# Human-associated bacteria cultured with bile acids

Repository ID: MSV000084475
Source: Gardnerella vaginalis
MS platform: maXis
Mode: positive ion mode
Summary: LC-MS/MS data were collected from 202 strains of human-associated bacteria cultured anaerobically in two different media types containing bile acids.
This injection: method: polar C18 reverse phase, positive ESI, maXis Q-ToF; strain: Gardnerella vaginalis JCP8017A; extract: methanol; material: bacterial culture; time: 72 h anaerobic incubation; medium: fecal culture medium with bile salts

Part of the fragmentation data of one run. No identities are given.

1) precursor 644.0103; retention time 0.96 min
110.071 (0.11)
112.050 (0.11)
152.058 (0.11)
215.118 (0.10)
232.118 (0.18)
255.142 (0.12)
260.120 (0.09)
312.175 (0.11)
325.142 (0.10)
380.118 (0.11)
480.270 (0.09)
641.337 (1.00)
642.349 (0.34)
644.009 (0.18)

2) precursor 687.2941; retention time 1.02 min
127.090 (0.14)
246.128 (0.21)
268.132 (0.14)
287.147 (0.13)
309.155 (0.14)
397.205 (0.17)
414.206 (0.13)
462.177 (0.27)
506.854 (0.15)
559.236 (1.00)
560.232 (0.32)
561.246 (0.16)
612.280 (0.16)
687.291 (0.28)

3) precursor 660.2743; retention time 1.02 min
115.036 (0.10)
133.049 (0.06)
170.049 (0.05)
182.116 (0.06)
200.127 (0.12)
211.063 (0.06)
218.136 (0.11)
228.128 (0.10)
246.133 (1.00)
247.137 (0.20)
264.143 (0.06)
378.174 (0.10)
387.186 (0.05)
451.110 (0.05)

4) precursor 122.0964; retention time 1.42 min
77.038 (0.29)
78.983 (0.06)
79.053 (1.00)
80.053 (0.12)
80.931 (0.04)
91.051 (0.16)
95.049 (0.34)
103.054 (0.81)
105.045 (0.12)
105.070 (0.98)
106.074 (0.21)
117.005 (0.05)
118.064 (0.04)

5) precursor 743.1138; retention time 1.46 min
105.070 (0.32)
122.095 (0.18)
189.088 (0.05)
381.173 (0.05)
621.970 (0.05)
622.029 (1.00)
623.028 (0.15)

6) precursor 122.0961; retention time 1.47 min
77.037 (0.36)
78.042 (0.06)
79.054 (1.00)
80.056 (0.07)
95.047 (0.12)
103.054 (0.87)
104.061 (0.11)
104.852 (0.04)
105.048 (0.04)
105.070 (0.85)
106.072 (0.10)

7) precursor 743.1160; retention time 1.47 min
105.069 (0.22)
122.096 (0.17)
123.102 (0.05)
148.060 (0.07)
263.098 (0.04)
269.129 (0.04)
540.013 (0.05)
622.031 (1.00)
623.037 (0.19)

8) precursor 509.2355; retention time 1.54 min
86.058 (0.15)
110.036 (0.15)
113.071 (0.21)
143.080 (0.15)
161.071 (0.15)
171.073 (0.39)
189.091 (0.29)
280.140 (0.20)
287.711 (0.12)
318.128 (1.00)
319.144 (0.12)
378.650 (0.12)
387.148 (0.13)
505.217 (0.15)

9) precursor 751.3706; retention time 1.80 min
208.075 (0.19)
226.163 (0.14)
301.188 (0.44)
353.071 (0.14)
380.154 (0.20)
417.951 (0.15)
429.112 (0.18)
469.277 (0.18)
477.987 (0.15)
499.487 (0.14)
602.638 (0.18)
612.262 (0.15)
631.054 (0.20)
751.377 (1.00)

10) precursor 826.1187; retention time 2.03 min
146.058 (0.06)
188.070 (0.32)
189.074 (0.06)
205.096 (0.11)
622.030 (1.00)
623.030 (0.11)

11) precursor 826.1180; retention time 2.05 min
188.071 (0.39)
189.074 (0.05)
205.098 (0.11)
622.030 (1.00)
623.034 (0.14)

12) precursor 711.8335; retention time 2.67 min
120.082 (0.34)
155.084 (0.24)
159.092 (0.63)
173.092 (0.25)
183.154 (0.24)
188.071 (1.00)
189.083 (0.33)
205.097 (0.54)
318.178 (0.48)
415.133 (0.24)
415.240 (0.47)
536.275 (0.29)
562.264 (0.33)
622.026 (0.25)

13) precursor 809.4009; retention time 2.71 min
86.098 (0.25)
183.151 (0.40)
205.100 (0.17)
211.144 (0.57)
229.156 (0.21)
270.144 (0.21)
415.244 (0.15)
416.240 (0.16)
457.272 (0.15)
612.810 (0.17)
633.822 (0.15)
693.357 (0.17)
694.347 (0.16)
809.400 (1.00)

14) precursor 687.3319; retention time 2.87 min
86.096 (0.17)
217.080 (0.19)
229.155 (1.00)
230.114 (0.20)
230.155 (0.27)
288.119 (0.40)
440.251 (0.36)
534.224 (0.15)
605.251 (0.14)
633.172 (0.17)
648.305 (0.16)
655.160 (0.19)
667.153 (0.22)
685.161 (0.20)

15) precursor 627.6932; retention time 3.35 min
86.095 (0.71)
87.099 (0.16)
136.075 (0.22)
181.095 (0.19)
188.158 (0.14)
228.138 (0.14)
292.133 (0.36)
376.152 (0.14)
423.185 (0.19)
467.207 (0.13)
541.997 (0.15)
624.034 (1.00)
625.034 (0.50)
626.034 (0.21)

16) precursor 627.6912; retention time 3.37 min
86.096 (0.14)
182.049 (0.11)
292.129 (0.21)
306.186 (0.13)
318.340 (0.11)
352.155 (0.09)
357.181 (0.11)
382.048 (0.10)
384.140 (0.10)
446.092 (0.09)
477.749 (0.11)
622.035 (0.13)
624.034 (1.00)
625.044 (0.50)

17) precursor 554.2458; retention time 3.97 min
148.007 (0.03)
166.976 (0.01)
275.091 (0.01)
430.962 (0.01)
432.105 (0.01)
500.208 (0.02)
501.219 (0.01)
502.271 (0.01)
518.230 (0.05)
519.233 (0.02)
536.240 (0.10)
537.235 (0.05)
538.256 (0.01)
554.246 (1.00)

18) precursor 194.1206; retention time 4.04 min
79.054 (0.11)
82.933 (0.08)
107.048 (0.49)
118.921 (0.09)
118.958 (0.07)
122.997 (0.07)
126.085 (0.06)
132.997 (0.05)
135.043 (1.00)
136.085 (0.06)
136.990 (0.06)
142.974 (0.07)
150.934 (0.05)
168.947 (0.06)

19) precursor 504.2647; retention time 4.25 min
170.045 (0.03)
173.086 (0.04)
206.928 (0.03)
210.139 (0.05)
290.124 (0.05)
314.212 (0.03)
393.199 (0.03)
399.071 (0.03)
424.261 (0.04)
458.246 (0.04)
486.261 (0.14)
487.253 (0.07)
489.426 (0.04)
504.265 (1.00)

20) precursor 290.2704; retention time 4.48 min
83.010 (0.09)
88.075 (0.26)
116.994 (0.10)
140.988 (0.11)
172.944 (0.11)
174.920 (0.10)
191.800 (0.12)
200.097 (0.13)
204.888 (0.10)
242.246 (1.00)
243.256 (0.12)
271.052 (0.10)
286.839 (0.10)
290.271 (0.60)

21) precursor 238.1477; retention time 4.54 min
84.958 (0.12)
109.063 (0.10)
115.957 (0.11)
120.088 (0.09)
136.109 (0.17)
148.077 (0.09)
150.895 (0.10)
166.087 (0.11)
172.956 (0.14)
178.123 (1.00)
179.133 (0.17)
180.122 (0.09)
182.914 (0.09)
187.015 (0.11)

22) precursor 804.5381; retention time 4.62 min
296.163 (0.11)
361.154 (0.12)
405.403 (0.14)
428.266 (0.12)
470.776 (0.13)
472.311 (0.15)
521.308 (0.13)
525.897 (0.11)
580.284 (0.11)
601.727 (0.13)
612.745 (0.13)
742.181 (0.13)
760.997 (0.11)
804.530 (1.00)

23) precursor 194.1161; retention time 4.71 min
77.038 (0.05)
84.958 (0.05)
98.061 (0.06)
105.068 (0.05)
107.048 (0.20)
108.051 (0.12)
115.941 (0.08)
120.083 (0.06)
129.917 (0.06)
135.045 (1.00)
136.048 (0.14)
136.927 (0.07)
149.009 (0.10)
177.042 (0.05)

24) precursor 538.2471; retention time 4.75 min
184.081 (0.18)
268.883 (0.11)
276.830 (0.12)
313.380 (0.09)
399.309 (0.09)
418.938 (0.11)
435.016 (0.11)
436.353 (0.09)
502.221 (0.14)
503.221 (0.10)
520.245 (0.11)
522.235 (0.09)
536.333 (0.18)
538.255 (1.00)

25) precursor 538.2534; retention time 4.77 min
184.072 (0.25)
203.037 (0.04)
282.933 (0.05)
294.959 (0.05)
346.880 (0.05)
350.960 (0.06)
416.988 (0.05)
425.473 (0.05)
450.999 (0.04)
502.226 (0.10)
520.237 (0.14)
521.162 (0.04)
521.243 (0.04)
538.253 (1.00)

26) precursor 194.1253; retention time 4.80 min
95.048 (0.06)
95.086 (0.07)
107.049 (1.00)
128.950 (0.09)
134.095 (0.05)
135.044 (0.86)
136.047 (0.23)
136.931 (0.08)
141.969 (0.07)
154.003 (0.05)
154.944 (0.05)
167.915 (0.09)
169.047 (0.06)
178.990 (0.06)

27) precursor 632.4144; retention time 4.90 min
337.251 (0.05)
355.264 (1.00)
356.267 (0.27)
373.274 (0.18)
431.279 (0.10)
447.244 (0.16)
448.248 (0.04)
465.252 (0.26)
466.255 (0.06)
483.264 (0.06)

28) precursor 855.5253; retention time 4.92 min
355.262 (0.16)
373.275 (0.06)
377.257 (0.05)
396.213 (0.06)
431.277 (0.14)
447.243 (0.45)
448.254 (0.14)
451.164 (0.07)
453.261 (0.10)
465.255 (0.52)
466.252 (0.13)
483.261 (0.23)
591.617 (0.06)
855.528 (1.00)

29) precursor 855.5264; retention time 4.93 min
136.077 (0.06)
240.090 (0.07)
243.136 (0.06)
355.261 (0.10)
373.277 (0.07)
431.288 (0.10)
447.241 (0.96)
448.245 (0.17)
465.253 (0.78)
466.253 (0.23)
483.266 (0.15)
484.272 (0.12)
658.606 (0.06)
855.536 (1.00)

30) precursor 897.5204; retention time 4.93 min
80.947 (0.07)
355.261 (0.07)
373.267 (0.06)
431.273 (0.15)
453.254 (0.06)
454.262 (0.09)
489.236 (1.00)
490.239 (0.35)
491.233 (0.49)
492.238 (0.08)
856.527 (0.06)
858.533 (0.06)
861.536 (0.07)
877.508 (0.06)

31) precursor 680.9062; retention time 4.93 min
259.173 (0.07)
355.265 (1.00)
356.264 (0.27)
373.273 (0.49)
374.277 (0.11)
419.258 (0.06)
438.278 (0.12)
447.246 (0.22)
456.246 (0.06)
465.262 (0.14)
546.217 (0.06)
624.411 (0.07)
632.413 (0.18)
633.898 (0.06)

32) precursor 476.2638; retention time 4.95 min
241.191 (0.08)
242.133 (0.08)
245.153 (0.07)
319.237 (0.05)
355.265 (1.00)
356.265 (0.24)
402.261 (0.05)
429.217 (0.07)
432.277 (0.18)
447.240 (0.53)
448.240 (0.09)
465.251 (0.51)
466.258 (0.18)
473.301 (0.05)

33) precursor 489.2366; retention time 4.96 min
430.233 (0.24)
431.279 (0.70)
432.284 (0.26)
433.237 (0.41)
438.243 (0.34)
447.244 (0.62)
453.257 (0.42)
453.286 (0.22)
456.246 (0.24)
465.253 (1.00)
466.259 (0.27)
471.273 (0.19)
483.260 (0.53)
489.234 (0.30)

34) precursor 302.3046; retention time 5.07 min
84.960 (0.09)
88.073 (0.09)
102.088 (0.09)
102.969 (0.11)
108.989 (0.07)
158.900 (0.06)
184.885 (0.06)
207.053 (0.06)
215.118 (0.07)
222.878 (0.07)
271.118 (0.06)
277.108 (0.08)
284.296 (0.10)
302.308 (1.00)

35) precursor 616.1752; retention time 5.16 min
183.958 (0.35)
342.172 (0.35)
351.970 (0.42)
374.915 (0.33)
405.028 (0.49)
444.975 (0.39)
455.956 (0.36)
475.991 (0.68)
477.985 (0.67)
540.010 (0.76)
555.171 (0.36)
557.165 (0.51)
558.023 (0.47)
616.179 (1.00)

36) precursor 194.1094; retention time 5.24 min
77.039 (0.06)
97.968 (0.09)
107.048 (0.28)
108.041 (0.10)
116.997 (0.05)
128.940 (0.04)
135.004 (0.04)
135.045 (1.00)
136.047 (0.13)
149.982 (0.07)
180.919 (0.08)
188.933 (0.11)
192.076 (0.06)

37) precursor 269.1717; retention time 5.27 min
84.956 (0.63)
102.128 (0.68)
127.037 (0.44)
140.918 (0.47)
150.896 (0.37)
173.020 (0.40)
183.018 (0.43)
183.909 (0.35)
184.207 (0.60)
186.225 (1.00)
187.221 (0.50)
211.037 (0.44)
221.744 (0.43)
253.102 (0.55)

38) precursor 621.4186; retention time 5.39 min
289.946 (0.08)
331.953 (0.16)
351.961 (0.12)
352.943 (0.06)
393.974 (0.31)
413.978 (0.15)
415.972 (0.11)
455.989 (0.25)
457.984 (0.07)
475.996 (0.29)
477.990 (0.41)
540.005 (1.00)
541.010 (0.16)
558.016 (0.34)

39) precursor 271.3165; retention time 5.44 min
85.099 (0.06)
102.127 (0.06)
184.204 (0.06)
186.223 (1.00)
187.225 (0.09)
271.320 (0.54)

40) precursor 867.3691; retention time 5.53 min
86.097 (0.08)
112.053 (0.05)
138.064 (0.06)
312.827 (0.05)
366.175 (0.04)
427.288 (0.04)
437.188 (0.05)
453.167 (1.00)
454.171 (0.38)
455.169 (0.14)
472.475 (0.05)
475.992 (0.04)
485.957 (0.05)
512.693 (0.04)

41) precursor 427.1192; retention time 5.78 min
81.073 (0.12)
111.046 (0.13)
121.027 (1.00)
134.014 (0.11)
163.960 (0.11)
206.983 (0.10)
253.844 (0.10)
307.245 (0.09)
322.972 (0.10)
330.370 (0.13)
333.078 (0.22)
334.064 (0.12)
409.106 (0.27)
427.121 (0.12)

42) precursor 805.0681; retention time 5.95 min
357.280 (0.07)
415.283 (1.00)
416.286 (0.23)
433.293 (0.19)
608.420 (0.06)
608.922 (0.05)

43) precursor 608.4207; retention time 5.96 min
215.180 (0.04)
339.266 (0.06)
357.282 (1.00)
358.283 (0.27)
359.283 (0.05)
403.267 (0.06)
431.246 (0.12)
449.259 (0.25)
450.261 (0.06)
467.269 (0.11)
468.272 (0.06)
608.417 (0.04)

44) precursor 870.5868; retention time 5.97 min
216.064 (0.06)
337.274 (0.96)
338.279 (0.10)
339.277 (0.05)
417.240 (0.10)
437.265 (0.05)
460.279 (0.15)
461.287 (0.07)
474.252 (0.07)
475.240 (0.07)
476.236 (0.09)
478.293 (1.00)
479.293 (0.16)
839.510 (0.05)

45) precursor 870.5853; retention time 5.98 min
216.063 (0.13)
306.276 (0.06)
337.274 (1.00)
338.277 (0.25)
460.282 (0.26)
473.247 (0.08)
474.247 (0.12)
475.241 (0.17)
476.247 (0.08)
478.292 (0.74)
479.298 (0.26)
627.394 (0.08)
670.388 (0.06)
839.526 (0.05)

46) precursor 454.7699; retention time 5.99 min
145.104 (0.06)
262.988 (0.04)
315.242 (0.05)
357.277 (0.35)
358.284 (0.09)
415.282 (1.00)
416.286 (0.38)
430.443 (0.04)
431.243 (0.08)
433.293 (0.16)
434.297 (0.11)
449.262 (0.22)

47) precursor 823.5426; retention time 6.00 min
313.126 (0.06)
357.277 (0.09)
358.288 (0.09)
431.249 (0.38)
432.274 (0.07)
433.271 (0.09)
437.189 (0.13)
449.256 (0.32)
450.248 (0.12)
467.269 (0.16)
601.886 (0.07)
627.380 (0.09)
627.902 (0.06)
823.538 (1.00)

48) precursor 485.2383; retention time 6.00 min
118.910 (0.14)
125.000 (0.17)
215.181 (0.16)
382.198 (0.14)
395.181 (0.14)
409.176 (0.35)
411.202 (0.47)
428.192 (0.29)
429.213 (0.30)
431.241 (0.22)
437.263 (1.00)
438.269 (0.36)
449.259 (0.15)
450.264 (0.16)

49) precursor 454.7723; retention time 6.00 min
122.106 (0.06)
219.173 (0.06)
221.150 (0.05)
357.280 (0.23)
358.282 (0.14)
413.239 (0.06)
415.282 (1.00)
416.290 (0.20)
431.251 (0.06)
432.249 (0.06)
433.293 (0.13)
434.299 (0.13)
449.259 (0.10)
450.254 (0.06)

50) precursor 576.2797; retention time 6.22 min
104.105 (0.34)
146.980 (0.15)
167.045 (0.09)
198.973 (0.10)
240.100 (0.09)
254.997 (0.08)
261.982 (0.09)
392.096 (0.09)
454.791 (0.09)
459.254 (1.00)
518.322 (0.31)
519.314 (0.10)
573.412 (0.15)
573.472 (0.13)

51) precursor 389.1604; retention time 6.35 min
91.053 (0.29)
211.024 (0.62)
229.034 (0.84)
230.033 (0.18)
247.048 (1.00)
248.047 (0.26)
270.049 (0.14)
287.056 (0.31)
288.056 (0.23)
305.068 (0.25)
306.078 (0.12)
323.079 (0.26)
324.079 (0.32)
325.081 (0.16)

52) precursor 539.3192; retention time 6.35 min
81.066 (0.02)
102.092 (0.06)
123.116 (0.04)
176.976 (0.02)
185.039 (0.03)
194.983 (0.03)
256.882 (0.03)
283.272 (0.03)
295.229 (0.02)
340.315 (0.12)
341.321 (0.02)
489.156 (0.02)
507.180 (0.02)
539.321 (1.00)

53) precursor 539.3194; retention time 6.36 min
104.109 (0.03)
121.066 (0.03)
132.987 (0.03)
185.042 (0.03)
215.244 (0.03)
230.999 (0.05)
240.269 (0.03)
299.306 (0.03)
340.323 (0.16)
341.322 (0.04)
341.702 (0.03)
368.273 (0.02)
377.270 (0.04)
539.319 (1.00)

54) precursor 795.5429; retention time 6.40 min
100.075 (0.12)
185.903 (0.13)
202.006 (0.12)
213.896 (0.10)
258.966 (0.11)
321.988 (0.11)
357.204 (0.11)
407.207 (0.11)
449.247 (0.11)
485.269 (0.13)
566.754 (0.15)
580.602 (0.10)
750.962 (0.13)
795.545 (1.00)

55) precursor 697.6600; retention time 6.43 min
80.947 (0.09)
135.082 (0.08)
145.047 (0.09)
184.071 (0.30)
184.777 (0.11)
328.159 (0.12)
360.322 (1.00)
361.327 (0.23)
366.137 (0.08)
424.282 (0.08)
502.918 (0.09)
507.165 (0.09)
559.247 (0.10)
570.372 (0.10)

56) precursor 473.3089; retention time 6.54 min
80.947 (0.15)
149.023 (0.19)
161.904 (0.11)
188.938 (0.12)
227.181 (0.11)
233.154 (0.11)
235.055 (0.16)
240.083 (0.11)
327.654 (0.11)
334.156 (0.12)
395.226 (0.12)
415.326 (0.13)
471.356 (0.12)
473.309 (1.00)

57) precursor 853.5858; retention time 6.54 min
146.980 (0.14)
201.954 (0.13)
292.307 (0.14)
429.171 (0.13)
442.912 (0.14)
451.823 (0.17)
528.669 (0.13)
626.099 (0.13)
655.331 (0.13)
656.969 (0.16)
670.664 (0.14)
671.608 (0.29)
808.903 (0.13)
853.587 (1.00)

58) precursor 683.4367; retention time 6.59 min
112.016 (0.11)
117.970 (0.14)
184.890 (0.09)
187.115 (0.13)
214.901 (0.10)
237.076 (0.09)
276.019 (0.10)
342.221 (0.10)
430.051 (0.10)
443.284 (0.10)
454.078 (0.13)
498.796 (0.10)
515.213 (0.10)
683.433 (1.00)

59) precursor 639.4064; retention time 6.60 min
86.092 (0.12)
96.077 (0.07)
127.015 (0.07)
170.012 (0.12)
184.887 (0.09)
193.049 (0.09)
193.196 (0.08)
263.998 (0.08)
414.269 (0.07)
437.264 (0.07)
444.172 (0.07)
459.952 (0.07)
637.109 (0.14)
639.411 (1.00)

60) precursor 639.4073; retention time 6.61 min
123.051 (0.10)
184.077 (0.12)
184.886 (0.15)
186.083 (0.08)
252.084 (0.10)
279.171 (0.12)
314.204 (0.09)
345.234 (0.10)
363.252 (0.09)
383.243 (0.10)
421.103 (0.08)
464.158 (0.10)
546.823 (0.10)
639.405 (1.00)
